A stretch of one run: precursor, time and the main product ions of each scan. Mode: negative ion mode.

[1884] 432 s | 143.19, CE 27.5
peaks <- data.frame(mz = c(59.12, 68.99, 84.97, 97.04, 97.96, 99.12, 100.12, 110.69, 113.15, 124.26, 124.99, 143.07),
  intensity = c(2, 1, 1, 1, 1, 3, 1, 1, 1, 2, 7, 100))

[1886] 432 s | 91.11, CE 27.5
peaks <- data.frame(mz = c(59.01, 70.86, 75.04, 88.96, 90.99),
  intensity = c(6, 5, 1, 3, 100))

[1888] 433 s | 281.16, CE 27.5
peaks <- data.frame(mz = c(103.04, 192.74, 209.22, 235.28, 236.89, 258.14, 258.95, 260.04, 262.25, 263.05, 265.39, 266.92, 267.73, 268.88, 270.78, 271.63, 272.68, 281.21),
  intensity = c(9, 6, 8, 8, 63, 11, 53, 14, 35, 83, 8, 33, 11, 12, 24, 100, 95, 65))

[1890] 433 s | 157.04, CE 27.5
peaks <- data.frame(mz = c(95.03, 98.92, 113.00, 126.95, 128.06, 129.17, 138.99, 139.96, 157.07),
  intensity = c(1, 2, 10, 1, 1, 1, 6, 1, 100))

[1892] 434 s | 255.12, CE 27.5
peaks <- data.frame(mz = c(149.23, 192.97, 195.32, 197.11, 211.17, 232.25, 232.99, 234.07, 235.93, 236.84, 237.52, 238.13, 242.14, 243.15, 244.85, 245.90, 246.85, 255.12),
  intensity = c(8, 9, 11, 8, 52, 20, 21, 26, 28, 99, 38, 23, 18, 12, 25, 60, 16, 100))

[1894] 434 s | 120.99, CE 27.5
peaks <- data.frame(mz = c(76.94, 120.98),
  intensity = c(6, 100))

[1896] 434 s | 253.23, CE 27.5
peaks <- data.frame(mz = c(141.13, 169.12, 191.04, 209.11, 221.46, 230.38, 231.55, 233.13, 233.85, 235.03, 236.10, 237.07, 238.90, 239.96, 243.28, 244.26, 251.66, 253.11),
  intensity = c(8, 7, 15, 27, 6, 37, 33, 11, 13, 100, 8, 7, 7, 15, 18, 41, 7, 33))

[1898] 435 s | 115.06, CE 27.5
peaks <- data.frame(mz = c(70.97, 84.93, 96.93, 114.92),
  intensity = c(2, 1, 2, 100))

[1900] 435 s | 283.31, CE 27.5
peaks <- data.frame(mz = c(111.05, 179.18, 221.13, 222.21, 223.26, 238.99, 239.94, 255.33, 256.99, 260.53, 261.71, 265.12, 265.80, 266.88, 270.95, 273.79, 274.84, 283.26),
  intensity = c(3, 4, 14, 7, 17, 100, 26, 13, 16, 19, 27, 36, 15, 5, 17, 58, 27, 19))

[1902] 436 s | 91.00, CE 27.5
peaks <- data.frame(mz = c(59.02, 70.88, 88.95, 90.97),
  intensity = c(4, 6, 4, 100))

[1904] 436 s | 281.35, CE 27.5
peaks <- data.frame(mz = c(139.10, 211.20, 218.91, 236.98, 239.14, 249.81, 251.04, 255.16, 257.90, 258.96, 259.85, 262.26, 263.03, 263.92, 267.83, 272.04, 272.92, 280.98),
  intensity = c(70, 15, 18, 42, 10, 22, 13, 15, 90, 86, 32, 74, 85, 34, 37, 100, 65, 64))

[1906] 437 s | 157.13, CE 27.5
peaks <- data.frame(mz = c(59.02, 73.09, 95.11, 99.04, 101.09, 111.03, 112.12, 112.96, 115.10, 127.82, 129.94, 139.07, 140.16, 157.07),
  intensity = c(1, 1, 1, 1, 1, 1, 1, 10, 1, 2, 1, 3, 1, 100))

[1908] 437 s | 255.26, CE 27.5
peaks <- data.frame(mz = c(155.04, 192.09, 210.91, 225.92, 228.29, 233.67, 234.50, 235.84, 236.77, 237.87, 241.10, 241.78, 243.09, 245.15, 246.14, 246.96, 253.54, 255.34),
  intensity = c(4, 11, 41, 6, 4, 50, 8, 29, 100, 12, 5, 9, 6, 4, 32, 7, 5, 64))

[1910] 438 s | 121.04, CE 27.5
peaks <- data.frame(mz = c(76.94, 120.94),
  intensity = c(2, 100))

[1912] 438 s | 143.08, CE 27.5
peaks <- data.frame(mz = c(99.18, 113.01, 114.10, 124.23, 124.96, 143.05),
  intensity = c(4, 1, 2, 1, 4, 100))

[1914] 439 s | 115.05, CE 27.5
peaks <- data.frame(mz = c(59.03, 70.99, 97.04, 114.98),
  intensity = c(1, 2, 2, 100))

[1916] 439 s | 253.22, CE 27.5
peaks <- data.frame(mz = c(136.82, 176.93, 190.80, 208.98, 216.25, 223.54, 229.75, 230.74, 231.39, 233.79, 234.90, 236.09, 240.23, 243.02, 244.11, 244.87, 248.72, 253.08),
  intensity = c(7, 7, 14, 53, 11, 8, 10, 59, 19, 25, 100, 31, 6, 30, 33, 5, 8, 57))

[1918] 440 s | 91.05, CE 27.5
peaks <- data.frame(mz = c(58.88, 70.97, 88.99, 90.90),
  intensity = c(5, 9, 6, 100))

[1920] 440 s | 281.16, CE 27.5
peaks <- data.frame(mz = c(94.94, 125.04, 192.29, 221.05, 236.06, 251.74, 253.14, 258.70, 259.39, 260.11, 262.77, 263.73, 264.85, 268.54, 270.86, 271.96, 272.95, 281.21),
  intensity = c(6, 9, 4, 8, 13, 3, 3, 63, 20, 4, 100, 7, 4, 13, 97, 80, 20, 35))

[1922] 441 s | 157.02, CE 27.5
peaks <- data.frame(mz = c(84.90, 101.06, 111.94, 112.92, 128.06, 137.87, 139.13, 157.00),
  intensity = c(1, 1, 1, 11, 1, 1, 6, 100))

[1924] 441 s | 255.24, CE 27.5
peaks <- data.frame(mz = c(97.08, 127.74, 156.96, 197.32, 208.78, 210.99, 221.94, 232.17, 233.00, 233.79, 235.09, 235.97, 237.03, 238.06, 242.40, 245.52, 246.78, 255.23),
  intensity = c(5, 7, 9, 4, 9, 40, 8, 24, 34, 71, 5, 22, 43, 26, 11, 100, 13, 53))

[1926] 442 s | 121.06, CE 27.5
peaks <- data.frame(mz = c(76.94, 93.03, 121.03),
  intensity = c(4, 2, 100))

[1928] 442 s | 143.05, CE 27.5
peaks <- data.frame(mz = c(84.96, 96.92, 98.92, 113.01, 115.03, 124.99, 142.95),
  intensity = c(1, 2, 5, 1, 1, 5, 100))

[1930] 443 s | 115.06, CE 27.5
peaks <- data.frame(mz = c(71.04, 86.99, 96.77, 114.90),
  intensity = c(1, 1, 1, 100))

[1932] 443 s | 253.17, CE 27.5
peaks <- data.frame(mz = c(118.79, 139.16, 191.44, 209.10, 220.29, 230.16, 231.02, 231.98, 233.73, 234.91, 236.13, 238.02, 239.18, 239.99, 242.99, 243.99, 244.80, 253.39),
  intensity = c(8, 4, 4, 38, 10, 9, 15, 10, 65, 100, 39, 10, 8, 5, 31, 33, 6, 31))

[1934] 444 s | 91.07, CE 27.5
peaks <- data.frame(mz = c(58.99, 70.95, 74.88, 88.97, 90.92),
  intensity = c(4, 7, 1, 3, 100))

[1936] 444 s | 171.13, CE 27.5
peaks <- data.frame(mz = c(96.91, 99.03, 100.02, 108.06, 108.87, 110.02, 112.93, 125.07, 127.03, 128.23, 138.07, 141.13, 143.05, 149.94, 152.09, 153.00, 154.15, 171.08),
  intensity = c(1, 2, 1, 1, 2, 2, 1, 6, 27, 2, 1, 3, 3, 3, 3, 29, 3, 100))

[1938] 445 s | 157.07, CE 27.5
peaks <- data.frame(mz = c(98.92, 110.87, 112.89, 116.92, 129.15, 138.91, 148.45, 157.09),
  intensity = c(1, 1, 7, 1, 1, 5, 2, 100))

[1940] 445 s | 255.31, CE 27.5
peaks <- data.frame(mz = c(95.08, 97.25, 119.25, 163.33, 169.17, 192.24, 197.07, 211.01, 222.37, 228.95, 232.88, 234.00, 236.92, 241.56, 243.01, 245.93, 246.60, 255.37),
  intensity = c(4, 4, 5, 4, 5, 10, 11, 22, 4, 11, 7, 20, 73, 4, 4, 100, 86, 24))

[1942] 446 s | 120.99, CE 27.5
peaks <- data.frame(mz = c(76.97, 93.04, 102.13, 120.95),
  intensity = c(5, 1, 1, 100))

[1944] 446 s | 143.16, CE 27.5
peaks <- data.frame(mz = c(97.00, 97.88, 99.01, 113.04, 114.04, 125.04, 142.98),
  intensity = c(2, 1, 4, 1, 2, 5, 100))

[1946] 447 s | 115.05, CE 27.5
peaks <- data.frame(mz = c(70.90, 97.06, 114.94),
  intensity = c(2, 1, 100))

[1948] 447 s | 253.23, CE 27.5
peaks <- data.frame(mz = c(112.89, 155.05, 181.36, 209.08, 209.95, 221.23, 225.08, 226.89, 230.46, 231.11, 232.01, 234.15, 234.90, 236.02, 239.82, 243.66, 244.62, 252.94),
  intensity = c(12, 9, 13, 41, 7, 7, 17, 10, 23, 24, 27, 27, 100, 13, 11, 51, 23, 52))

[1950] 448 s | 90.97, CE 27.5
peaks <- data.frame(mz = c(59.03, 71.01, 88.91, 90.95),
  intensity = c(4, 4, 2, 100))

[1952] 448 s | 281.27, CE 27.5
peaks <- data.frame(mz = c(152.12, 197.91, 220.19, 224.86, 233.82, 236.81, 237.93, 253.45, 258.19, 259.28, 261.91, 262.97, 264.07, 265.96, 267.83, 268.43, 272.17, 272.90),
  intensity = c(8, 11, 18, 3, 24, 69, 19, 4, 33, 38, 12, 22, 21, 24, 15, 8, 100, 52))

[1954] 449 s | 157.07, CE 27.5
peaks <- data.frame(mz = c(101.03, 111.05, 113.00, 114.88, 137.83, 139.08, 140.90, 157.04),
  intensity = c(1, 1, 12, 1, 1, 5, 1, 100))

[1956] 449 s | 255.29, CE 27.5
peaks <- data.frame(mz = c(113.07, 154.15, 167.13, 193.08, 196.59, 197.29, 210.89, 231.96, 232.93, 234.06, 235.79, 236.94, 238.17, 242.95, 244.84, 246.02, 246.98, 255.11),
  intensity = c(6, 5, 5, 14, 7, 11, 31, 25, 24, 22, 12, 100, 19, 5, 27, 52, 36, 75))

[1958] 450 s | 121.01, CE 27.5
peaks <- data.frame(mz = c(77.02, 120.94),
  intensity = c(4, 100))

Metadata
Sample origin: Rattus norvegicus
Instrument: Thermo Q Exactive Orbitrap
Sample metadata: method: negative mode, reversed phase C18-PFP; material: brain tissue; chromatography: Reversed phase; ACE Excel 2 C18-PFP (100 x 2.1mm, 2um)
Title: Cocaine administration and withdrawal
